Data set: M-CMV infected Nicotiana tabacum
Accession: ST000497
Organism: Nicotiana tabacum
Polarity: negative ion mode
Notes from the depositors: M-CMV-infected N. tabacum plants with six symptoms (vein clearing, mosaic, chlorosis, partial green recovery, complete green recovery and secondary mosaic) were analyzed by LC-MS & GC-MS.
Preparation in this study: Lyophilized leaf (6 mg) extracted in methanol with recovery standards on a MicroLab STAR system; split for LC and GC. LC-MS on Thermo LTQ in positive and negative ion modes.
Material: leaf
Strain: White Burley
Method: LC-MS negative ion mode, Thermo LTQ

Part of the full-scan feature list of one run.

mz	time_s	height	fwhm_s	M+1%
388.9	199	6.6e2	3	-
895.3	199	6.2e2	3	-
521.2	199	4.5e3	2	31
418.3	199	1.2e3	5	-
533.2	199	1.0e3	3	-
333.2	199	9.0e2	2	-
652.4	199	6.6e2	5	-
355.2	199	6.1e2	4	-
803.2	200	3.5e3	2	50
681.1	200	1.1e3	4	69
859.5	200	1.0e3	3	-
648.3	200	6.0e2	5	-
236.6	200	1.5e3	8	-
559.3	200	1.4e3	4	-
206.3	201	1.1e3	6	-
717.3	201	1.0e3	3	-
357.2	201	9.1e2	5	-
214.2	201	8.1e2	15	-
843.7	201	6.7e2	9	-
280.6	201	6.0e2	7	-
415.2	201	4.5e3	3	24
700.4	201	1.7e3	2	-
215.1	201	1.1e3	3	-
720.4	201	1.1e3	3	47
687.4	201	1.0e3	6	-
938.3	201	9.9e2	4	-
267.1	201	8.7e2	17	-
571.5	201	6.6e2	5	-
417.3	202	3.0e3	2	-
90.2	202	2.5e3	35	-
441.4	202	1.3e3	3	-
265.3	202	1.3e3	2	-
464.6	202	1.0e3	2	-
860.3	202	9.8e2	6	-
669.3	202	6.2e2	7	-
465.1	202	3.4e3	5	29
851.3	202	1.7e3	2	51
869.4	202	1.1e3	3	57
264.4	202	1.1e3	7	-
431.2	203	3.7e3	2	27
249.1	203	3.3e3	3	-
521.0	203	1.7e3	2	-
197.1	203	1.6e3	5	-
606.5	203	1.4e3	3	41
285.2	203	1.2e3	3	-
385.2	203	2.1e3	3	34
314.4	203	9.7e2	6	-
176.2	203	7.1e2	11	-
359.2	203	6.9e2	9	-
423.1	203	6.8e2	5	-
140.1	203	6.4e2	20	-
395.1	203	6.1e2	5	-
686.4	204	2.8e3	5	-
236.9	204	1.2e3	21	-
861.3	204	7.1e2	9	62
439.3	204	2.3e3	4	28
825.4	204	2.1e3	3	67
409.2	204	6.4e2	8	-
983.6	205	7.2e2	4	-
566.2	205	6.2e2	4	-
885.4	205	6.2e2	9	-
488.4	205	3.0e3	6	-
474.3	205	1.3e3	3	-
953.3	205	1.1e3	5	-
226.1	205	7.2e2	9	-
648.4	205	7.1e2	4	-
883.4	205	6.7e2	3	-
979.2	206	3.5e3	3	42
96.2	206	1.1e3	9	-
224.2	206	8.1e2	6	-
475.3	206	6.9e2	4	-
460.3	206	6.3e2	3	-
595.3	206	6.2e2	8	-
367.2	206	6.1e2	7	-
243.1	206	3.6e3	3	-
245.0	206	3.2e3	2	-
921.1	206	2.5e3	3	-
343.3	207	2.0e3	6	37
532.6	207	1.5e3	2	-
619.0	207	1.2e3	3	-
615.2	207	1.1e3	4	-
554.3	207	8.0e2	3	-
327.2	207	6.2e2	11	-
410.4	207	4.6e3	4	-
517.3	207	1.3e3	4	-
859.3	207	7.3e2	3	-
906.3	207	7.0e2	5	-
491.0	208	4.6e3	1	31
477.0	208	3.7e3	2	28
539.1	208	3.2e3	2	38
369.2	208	3.0e3	2	25
493.1	208	2.1e3	2	-
852.4	208	2.0e3	3	82
520.5	208	1.9e3	2	30
220.3	208	1.8e3	3	-
402.2	208	1.8e3	3	-
371.3	208	1.4e3	3	-
404.2	208	1.1e3	2	-
935.4	208	9.8e2	3	41
495.2	208	9.3e2	6	-
331.2	208	8.2e2	4	-
454.4	208	3.9e3	4	-
775.4	208	2.5e3	2	44
954.3	208	1.8e3	2	76
814.2	208	1.0e3	3	68
538.3	208	1.0e3	4	-
317.4	208	9.6e2	7	-
307.3	208	8.7e2	8	-
203.1	208	7.4e2	12	-
827.4	208	6.5e2	20	47
889.3	208	6.3e2	6	-
142.2	209	4.2e3	2	-
700.4	209	2.7e3	2	40
417.3	209	2.6e3	2	-
803.4	209	1.8e3	2	56
385.1	209	1.8e3	2	-
447.3	209	1.3e3	3	-
252.1	209	1.3e3	3	-
448.4	209	8.8e2	2	-
141.1	209	1.3e3	48	-
419.3	209	1.1e3	3	-
514.4	209	1.1e3	4	-
330.2	209	7.2e2	7	-
709.4	210	2.3e3	5	50
86.3	210	1.5e3	12	-
387.2	210	1.5e3	4	-
429.2	210	1.2e3	3	-
393.3	210	9.5e2	5	-
236.2	210	8.2e2	14	-
464.5	210	6.8e2	5	-
444.4	210	6.2e2	2	-
519.1	210	4.4e3	2	-
381.3	210	1.3e3	2	-
389.2	210	9.3e2	8	-
474.2	210	8.7e2	2	-
661.1	210	8.1e2	9	-
295.2	210	7.5e2	8	-
608.5	210	6.5e2	4	-
388.3	210	6.4e2	6	-
313.0	210	6.4e2	5	-
484.2	211	1.9e3	2	38
473.2	211	1.0e3	2	-
258.9	211	7.3e2	9	-
425.0	211	6.8e2	7	-
777.4	211	6.7e2	9	-
684.3	211	4.7e3	2	34
612.1	211	2.3e3	2	-
666.3	211	1.5e3	2	31
505.3	211	1.1e3	3	-
407.2	211	6.7e2	6	-
506.4	211	6.4e2	3	-
588.3	211	6.1e2	4	-
607.3	211	6.0e2	4	-
647.2	212	4.4e3	2	-
486.3	212	2.4e3	3	33
457.1	212	2.4e3	2	-
442.3	212	1.9e3	2	44
625.3	212	1.4e3	2	-
456.3	212	1.1e3	3	-
272.6	212	8.3e2	8	-
577.4	212	8.3e2	11	-
586.2	212	6.3e2	9	-
587.1	212	6.3e2	6	-
564.2	212	6.0e2	2	-
668.2	212	6.0e2	3	-
343.3	212	2.7e3	2	-
154.1	212	1.5e3	3	-
646.6	212	1.1e3	4	-
345.2	212	7.1e2	4	-
578.2	212	6.6e2	16	-
965.2	212	6.4e2	3	-
144.2	213	4.1e3	3	-
449.3	213	2.8e3	2	-
355.2	213	9.0e2	8	-
820.2	213	7.9e2	6	-
819.2	213	1.7e3	3	62
623.2	213	1.0e3	10	-
539.0	213	9.0e2	8	-
906.4	213	6.7e2	2	-
287.1	213	6.2e2	7	-
195.1	214	2.3e3	2	24
623.5	214	7.6e2	3	-
390.4	214	6.1e2	7	-
837.4	214	4.0e3	5	-
369.2	214	3.0e3	2	-
241.1	214	2.1e3	3	-
822.4	214	1.4e3	3	-
286.1	214	9.0e2	2	-
659.3	214	6.6e2	12	-
503.4	214	6.1e2	3	-
341.2	215	2.1e3	3	22
169.1	215	1.6e3	6	-
411.4	215	1.2e3	7	-
435.4	215	1.1e3	2	-
982.6	215	9.6e2	3	-
509.5	215	9.0e2	5	-
553.3	215	7.2e2	9	-
584.4	215	6.9e2	3	-
317.1	215	6.4e2	5	-
507.4	215	1.5e3	3	38
